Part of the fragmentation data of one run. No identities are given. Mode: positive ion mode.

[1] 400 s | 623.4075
125.992	8
186.962	5
191.105	14
251.126	11
269.934	8
274.932	9
289.947	6
291.942	7
292.927	5
311.948	6
323.196	16
324.192	6
325.232	18
329.956	6
331.952	24
341.206	17
393.971	18
395.965	10
413.976	18
415.970	16
455.991	18
457.983	9
475.999	24
477.987	48
540.003	100
541.008	11
558.014	29
559.021	6

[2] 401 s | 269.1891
96.092	17
110.106	11
116.051	8
119.055	13
129.067	9
137.059	10
143.084	15
165.974	12
169.989	8
171.058	11
171.083	100
182.118	11
187.111	18
193.104	11
203.121	8
209.133	11
210.140	11
211.121	10
212.244	8
213.128	88
214.139	14
217.159	15
226.130	16
227.140	21
228.137	9
229.169	12
253.201	8
269.190	8

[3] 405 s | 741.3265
155.070	100
156.069	5
157.075	4
173.080	15
241.106	26
259.118	16
315.150	5
327.146	13
328.152	5
345.153	15
404.187	5
413.183	6
431.198	5
432.187	5
448.175	29
603.538	6
739.423	36

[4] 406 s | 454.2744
105.067	4
121.064	7
132.060	4
133.066	8
161.095	23
162.096	12
176.099	5
183.118	9
184.117	5
191.142	6
205.134	5
215.147	4
217.124	5
237.117	4
237.151	6
239.140	100
240.148	24
242.155	6
246.194	5
250.109	5
281.145	7
287.238	6
343.299	5
358.309	6
396.217	5
452.348	7

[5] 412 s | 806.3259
101.061	8
141.097	8
155.067	20
157.100	7
173.080	5
221.081	6
222.910	6
281.217	7
283.270	6
326.665	5
346.161	6
368.130	10
401.109	8
417.130	5
453.176	9
470.150	6
536.202	6
539.232	7
557.220	5
573.157	5
622.253	6
625.238	5
631.269	6
711.277	5
745.306	6
803.817	13
803.863	6
806.322	100

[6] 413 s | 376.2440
108.016	9
109.095	8
121.094	6
164.116	9
177.106	5
177.134	8
182.114	13
189.085	5
204.068	7
204.102	8
204.993	9
222.121	9
222.899	4
224.146	4
234.089	9
238.083	5
245.098	6
252.211	6
262.294	7
264.117	20
265.120	10
269.280	5
295.196	8
309.156	9
315.227	6
317.232	12
368.347	8
376.240	100

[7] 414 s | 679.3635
96.917	2
112.115	2
115.087	6
138.052	1
159.069	1
165.161	1
175.097	1
176.067	2
177.106	3
195.105	2
225.104	2
283.256	4
284.244	2
286.140	1
318.157	1
362.161	2
369.268	2
376.243	14
377.248	9
379.211	2
380.241	2
403.159	1
443.282	2
452.704	2
472.290	2
559.307	2
605.371	1
679.363	100

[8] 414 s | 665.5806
102.062	6
115.085	38
116.069	10
133.086	7
144.064	5
161.166	5
184.074	5
217.096	5
237.224	5
309.287	7
333.294	11
351.297	31
352.284	20
352.321	5
369.303	15
370.307	6
376.236	5
387.274	6
387.326	6
411.351	7
411.375	9
540.006	6
622.027	100
623.022	9
644.494	5
648.560	8
663.472	10
665.575	18

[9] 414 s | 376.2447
121.103	7
136.114	11
147.119	13
149.059	16
151.005	13
153.094	9
155.106	15
183.115	16
204.099	20
205.102	17
209.099	20
264.121	47
265.120	11
274.094	11
311.073	7
313.257	9
316.225	30
321.149	10
332.109	9
367.142	11
376.242	100

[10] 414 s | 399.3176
95.087	57
109.100	78
133.098	84
149.137	74
151.029	71
159.119	100
165.090	55
174.803	49
183.024	52
190.018	56
191.143	47
219.112	68
220.109	46
225.127	51
241.126	59
249.001	71
252.270	33
266.124	49
269.122	56
296.208	71
299.189	51
341.182	44
343.216	44
359.195	51
360.157	40
361.288	76
375.166	55
376.278	66

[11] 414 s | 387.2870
95.084	9
110.103	10
173.078	9
177.059	14
182.063	9
187.099	7
194.937	8
201.149	8
207.007	14
207.026	9
225.041	9
227.066	9
234.055	9
292.259	7
315.183	8
325.762	17
326.207	9
339.168	8
341.166	13
341.193	11
342.086	10
342.188	9
357.254	8
359.187	11
359.218	10
369.268	12
371.237	9
387.285	100

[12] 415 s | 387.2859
121.102	10
133.030	11
135.115	10
139.006	12
185.077	9
192.057	6
223.098	9
228.106	10
231.115	8
258.992	11
272.026	7
277.021	6
330.128	13
338.270	6
341.164	9
342.177	8
343.181	9
346.185	11
347.347	12
354.178	7
359.187	23
360.126	10
369.250	8
369.285	12
371.194	7
384.164	9
385.360	9
387.284	100

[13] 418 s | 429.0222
167.993	62
168.996	7
234.038	7
262.035	100
263.038	17
264.032	10

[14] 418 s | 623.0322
186.963	5
245.943	3
248.981	4
269.933	5
274.933	8
287.944	3
289.940	7
289.998	4
331.954	11
351.964	9
352.942	5
353.955	5
371.966	3
373.966	5
393.967	14
413.976	12
415.969	13
455.985	17
457.316	11
457.978	5
475.992	12
477.987	29
478.991	3
540.008	64
541.010	10
558.019	21
559.015	4
623.034	100

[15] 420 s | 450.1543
107.049	8
119.037	7
121.029	8
135.082	100
136.084	19
157.100	6
159.082	10
168.001	8
190.121	9
195.003	8
204.118	7
223.162	11
225.046	7
227.186	7
255.170	9
260.013	7
273.142	7
281.189	12
283.166	7
315.194	8
316.080	30
317.079	16
335.189	9
338.224	6
394.107	10
395.094	7
434.266	11
450.159	36

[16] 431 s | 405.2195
105.068	100
120.080	34
121.083	16
122.085	10
128.061	10
137.074	11
147.114	9
167.084	9
167.993	32
195.076	13
195.115	9
207.075	10
209.098	9
220.083	10
221.091	11
221.125	11
224.122	17
236.140	7
246.004	10
249.124	49
250.129	29
255.245	9
265.161	8
294.073	8
294.173	10
298.149	12
327.170	84
328.180	8

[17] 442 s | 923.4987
117.069	2
131.036	2
174.089	2
273.161	1
290.076	2
300.286	1
329.313	2
339.176	2
339.308	2
349.010	2
349.194	2
367.136	2
402.234	2
429.227	2
434.279	2
445.239	2
446.248	2
458.427	2
470.279	2
483.260	2
503.289	1
515.345	2
519.204	1
633.455	1
902.513	3
903.508	2
918.179	2
923.495	100

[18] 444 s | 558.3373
105.070	37
106.049	5
107.049	5
130.067	5
132.089	7
135.080	9
161.095	29
163.078	6
195.094	5
211.113	6
221.076	4
230.111	5
239.142	100
240.145	15
255.127	5
257.145	6
259.242	5
265.153	5
280.154	4
343.204	36
344.207	22
361.244	5
489.284	5
538.507	8
555.262	7
555.417	10
555.509	13
556.522	10

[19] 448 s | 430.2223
107.081	29
120.079	26
121.083	34
122.099	31
123.112	31
126.092	30
128.077	28
145.106	27
147.083	29
149.073	25
151.024	19
167.997	27
177.124	25
189.165	31
190.161	22
191.144	26
204.087	35
218.121	19
241.151	23
248.987	21
266.199	20
293.173	25
328.169	23
396.211	22
406.819	21
407.267	20
410.154	20
430.217	100

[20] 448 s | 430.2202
95.085	51
107.078	42
109.060	32
132.083	39
133.096	40
137.148	20
140.085	52
149.055	29
159.117	29
162.133	31
167.993	36
179.127	28
191.140	57
213.169	32
218.012	33
250.100	34
255.101	33
262.038	24
269.088	36
311.295	31
351.087	43
411.362	16
427.279	21
427.392	32
428.208	33
428.263	24
430.216	100

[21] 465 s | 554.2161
105.069	10
161.096	23
223.065	8
225.042	4
225.092	9
239.142	100
240.147	19
266.999	6
285.009	7
316.080	7
554.216	17

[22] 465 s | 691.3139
115.084	8
116.069	6
133.104	4
135.116	3
141.061	4
327.277	3
328.142	2
332.284	2
373.238	2
377.312	11
378.306	6
379.310	3
380.218	3
382.306	10
383.312	4
395.322	11
411.349	3
413.331	4
482.232	2
517.392	2
549.487	3
607.416	3
673.571	3
689.419	2
689.465	2
689.548	4
689.585	3
691.309	100

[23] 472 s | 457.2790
101.060	64
105.071	7
111.044	100
121.101	7
127.073	6
129.053	64
141.089	10
142.099	11
144.080	6
147.063	10
156.099	6
162.062	5
193.119	15
211.133	92
212.138	17
213.135	8
221.079	11
229.142	68
230.137	12
275.143	6
309.287	7
347.216	6
357.185	7
358.196	5
359.328	6
439.263	7
455.355	13
457.278	11

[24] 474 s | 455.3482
111.040	4
129.049	2
130.061	3
135.117	4
147.111	3
155.061	3
165.087	3
183.119	3
191.172	3
199.147	3
203.119	3
209.130	4
213.077	3
214.104	2
220.169	3
223.032	2
223.128	3
237.078	3
245.076	4
275.031	3
289.114	4
293.976	3
293.999	2
316.178	2
437.336	17
438.333	7
439.348	3
455.349	100

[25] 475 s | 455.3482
101.058	2
109.098	2
124.049	1
125.053	2
151.110	2
155.057	1
169.076	2
206.158	2
207.100	2
214.079	2
228.108	1
249.174	1
250.153	2
261.180	1
278.084	3
342.238	2
359.326	1
372.211	1
373.207	2
381.280	2
397.323	2
414.367	1
420.179	2
437.344	18
438.047	2
438.338	3
453.336	1
455.349	100

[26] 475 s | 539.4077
101.057	2
104.982	2
122.063	4
125.113	2
131.088	2
137.129	2
151.147	3
161.124	2
163.034	6
163.146	2
184.111	2
238.130	5
271.261	7
283.261	2
291.062	4
307.171	2
331.241	2
353.167	2
373.143	7
373.327	2
417.249	4
521.396	27
522.404	8
523.403	2
536.308	2
537.321	4
537.400	6
539.408	100

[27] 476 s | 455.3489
111.041	2
129.059	2
137.135	1
147.112	1
167.997	2
201.966	2
211.055	2
225.823	1
233.143	2
233.188	3
247.151	2
250.147	1
251.156	1
253.195	1
275.236	2
281.185	2
291.167	1
302.216	2
366.291	2
395.375	2
413.310	1
422.425	1
437.334	16
438.338	7
440.331	1
452.304	2
453.414	1
455.347	100

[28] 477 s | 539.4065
99.043	5
149.093	5
165.053	4
190.128	5
193.084	5
199.077	4
201.178	4
213.083	4
226.146	5
232.169	5
236.119	10
237.126	6
238.119	4
249.135	4
254.134	6
257.153	5
271.266	5
272.152	4
309.123	4
351.199	4
374.311	5
408.281	6
425.208	6
498.397	4
521.395	22
522.391	5
537.333	19
539.402	100

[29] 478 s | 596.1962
134.069	6
175.111	13
191.141	100
192.143	21
223.042	5
223.144	7
224.027	5
226.001	5
226.100	6
227.199	4
239.143	7
247.082	5
249.148	5
267.183	4
269.147	6
279.173	7
291.154	6
297.279	9
309.216	6
340.230	4
383.217	14
429.204	5
446.085	28
447.095	7
465.354	4
540.126	24
541.144	5
596.197	78

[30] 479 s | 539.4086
105.071	29
119.097	32
150.044	30
182.069	26
187.151	27
188.110	34
190.131	25
191.100	46
197.056	25
208.132	38
213.072	57
215.179	25
224.187	27
236.125	75
239.133	34
260.121	26
271.256	31
273.150	25
296.150	34
327.189	25
337.958	26
366.255	27
426.275	25
455.332	32
521.380	77
522.391	30
523.402	28
537.350	100

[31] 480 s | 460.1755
103.052	6
105.067	10
151.072	4
172.119	5
189.119	4
209.133	19
210.139	4
215.143	6
222.107	7
237.127	100
238.129	15
293.189	13
356.114	26
357.116	9
404.109	6
460.181	13

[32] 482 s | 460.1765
103.055	13
171.119	13
175.112	13
191.142	11
215.144	8
216.149	9
237.125	100
237.160	19
237.178	16
238.126	9
238.142	10
280.277	10
293.142	10
293.187	17
294.205	8
295.210	7
302.290	7
310.323	9
311.202	6
315.299	7
326.139	9
356.118	23
398.343	6
404.109	11
417.310	8
442.303	6
457.369	10
458.439	7

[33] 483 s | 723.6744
129.052	6
147.121	5
177.090	6
178.173	5
210.183	6
220.881	5
237.121	6
239.100	8
245.224	5
250.217	6
255.126	6
279.125	5
281.268	5
311.280	6
360.332	6
362.344	100
363.346	20
364.340	6
386.370	5
406.226	5
407.268	6
483.226	5
516.335	7
524.432	5
579.366	5
580.363	5
663.427	8
722.148	5

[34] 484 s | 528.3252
96.043	9
100.109	8
105.069	98
106.073	15
125.100	9
147.079	8
165.052	9
175.040	8
185.081	27
199.974	7
205.123	9
209.133	100
209.197	8
210.133	14
227.050	10
243.202	10
251.138	42
252.135	10
253.146	7
258.002	11
270.151	7
329.188	23
331.214	10
362.065	52
363.080	9
364.063	13
428.191	7
448.199	7

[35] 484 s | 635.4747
96.095	6
199.972	7
202.169	4
211.097	20
256.226	42
270.241	13
271.123	6
277.146	4
284.255	6
313.272	4
374.691	4
494.455	100
495.463	43
496.465	17
577.381	5
622.268	5
633.415	8
635.478	4

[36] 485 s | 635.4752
107.088	10
137.067	5
143.087	5
211.039	6
211.096	39
242.206	6
256.225	65
256.255	5
258.243	5
262.209	5
270.244	11
284.260	9
285.259	6
286.176	6
305.160	6
308.143	5
336.202	5
443.291	7
465.240	12
465.317	6
487.376	5
494.451	100
495.460	42
525.331	6
576.388	5
632.404	8
633.466	5
633.510	5

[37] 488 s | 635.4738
209.079	5
238.217	4
251.089	5
256.225	53
257.226	9
284.255	17
494.456	100
495.459	33
496.452	6
632.419	10

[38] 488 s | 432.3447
105.069	21
120.078	100
123.084	13
124.082	7
157.097	11
161.079	11
161.128	8
165.087	9
166.082	15
171.114	11
172.141	14
173.105	12
175.146	12
182.009	9
189.123	9
194.199	9
217.101	7
221.138	15
222.130	8
228.993	9
251.182	12
256.130	8
257.124	9
267.261	8
324.227	8
429.331	10
429.426	7
430.430	16

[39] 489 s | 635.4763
211.098	5
256.227	40
257.231	12
284.251	10
494.455	100
495.457	29
496.459	4
520.292	4
572.386	4
632.413	17
633.418	9

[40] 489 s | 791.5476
123.081	4
123.117	4
141.091	4
161.132	4
171.112	5
184.074	20
185.075	6
187.074	4
194.121	3
195.129	4
213.045	4
279.270	5
311.290	9
312.299	5
313.309	4
338.170	4
369.282	4
381.278	4
394.154	4
433.375	4
603.535	12
619.547	5
650.380	4
664.435	4
729.487	4
753.536	4
789.483	12
791.548	100

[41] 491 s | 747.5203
109.102	6
135.002	6
141.088	6
149.130	15
159.118	6
195.001	7
200.149	6
239.144	8
241.143	5
265.248	11
280.093	8
308.298	7
349.146	5
384.323	8
386.339	12
387.347	5
575.491	9
577.515	10
578.528	7
579.359	6
591.542	10
592.531	5
603.530	15
604.483	8
604.543	9
605.549	7
606.544	6
747.512	100

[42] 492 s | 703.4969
143.069	1
161.090	2
173.016	1
173.091	1
184.069	9
185.072	1
221.073	1
232.089	1
247.124	2
285.241	2
311.295	2
313.307	3
327.081	3
343.177	1
346.282	1
441.381	1
453.219	6
527.536	1
554.420	1
562.322	1
579.362	6
580.363	2
586.559	2
603.547	3
699.461	2
699.977	3
700.475	3
703.496	100

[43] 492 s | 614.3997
105.070	24
116.060	6
153.978	5
166.988	6
191.141	8
191.177	5
211.093	8
215.168	5
217.084	5
217.154	14
223.066	5
229.141	6
237.120	5
241.146	5
243.132	6
243.202	6
244.140	5
256.151	8
295.207	94
296.208	28
307.167	9
321.231	6
343.206	100
344.206	34
383.373	6
463.257	11
477.033	6
611.392	8

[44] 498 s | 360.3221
95.082	63
120.045	50
125.092	41
152.144	50
156.076	39
158.073	54
167.991	58
193.158	42
263.200	35
263.243	100
280.267	63

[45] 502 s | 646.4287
190.162	5
207.137	6
216.137	12
218.153	7
234.148	11
244.132	14
256.223	9
262.143	19
270.241	20
280.151	20
284.256	16
298.168	6
308.149	7
312.324	26
338.339	7
414.260	10
474.282	22
475.284	6
507.433	21
508.468	99
509.480	8
534.303	6
535.301	9
586.403	51
587.411	13
588.402	6
644.409	7
646.425	100

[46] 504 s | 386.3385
109.100	3
114.090	5
129.063	4
131.084	3
147.113	4
149.119	5
161.130	4
163.150	4
166.124	4
167.989	2
174.131	4
187.136	3
194.192	5
205.194	3
231.118	3
233.176	3
251.178	3
261.251	4
284.172	3
303.216	5
304.228	3
304.274	13
318.273	3
324.369	3
332.299	4
338.333	3
339.338	3
386.336	100

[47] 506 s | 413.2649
123.078	4
135.026	3
149.128	3
153.125	3
167.102	3
169.097	3
171.002	8
178.158	3
189.016	32
189.090	5
189.130	3
189.157	3
190.021	5
190.130	4
212.068	3
236.070	3
246.183	3
253.177	4
298.204	3
301.136	63
302.132	5
303.147	5
365.355	8
366.362	4
396.330	7
411.327	3
413.263	100

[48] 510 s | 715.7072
270.281	18
352.357	100
353.360	26
364.357	90
365.362	31
575.495	4

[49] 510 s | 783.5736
184.072	81
195.003	32
233.150	5
301.141	15
312.324	6
360.183	4
391.283	8
391.310	6
392.279	7
393.244	5
393.298	100
394.302	20
413.266	66
414.270	20
415.272	6
474.349	8
589.513	6
751.456	4
779.507	4
781.495	4

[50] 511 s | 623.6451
312.325	47
313.329	10
393.973	4
475.995	4
477.995	7
540.009	13
558.018	5
622.029	100

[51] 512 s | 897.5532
97.027	1
98.095	2
192.141	2
257.209	3
299.257	4
300.247	2
300.271	2
301.264	3
309.241	2
310.241	3
312.323	2
393.196	2
448.305	2
490.174	1
505.349	2
506.369	2
565.226	2
590.516	2
645.346	8
646.357	4
647.339	2
655.331	4
656.326	3
705.518	2
728.486	3
756.339	2
849.572	2
897.552	100

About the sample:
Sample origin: Trachymyrmex septentrionalis fungus garden (with Leucoagaricus fungus)
Mass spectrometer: maXis
Health: healthy
Material: fungus garden
Latitude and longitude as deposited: 33.01 N, 81.90 W
Method: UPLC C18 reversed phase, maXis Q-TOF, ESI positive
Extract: dichloromethane-methanol 2:1
Setting: Georgia (colony collection site)
Data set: Fungus-growing T. septentrionalis Gardens Extracts LC-MS/MS
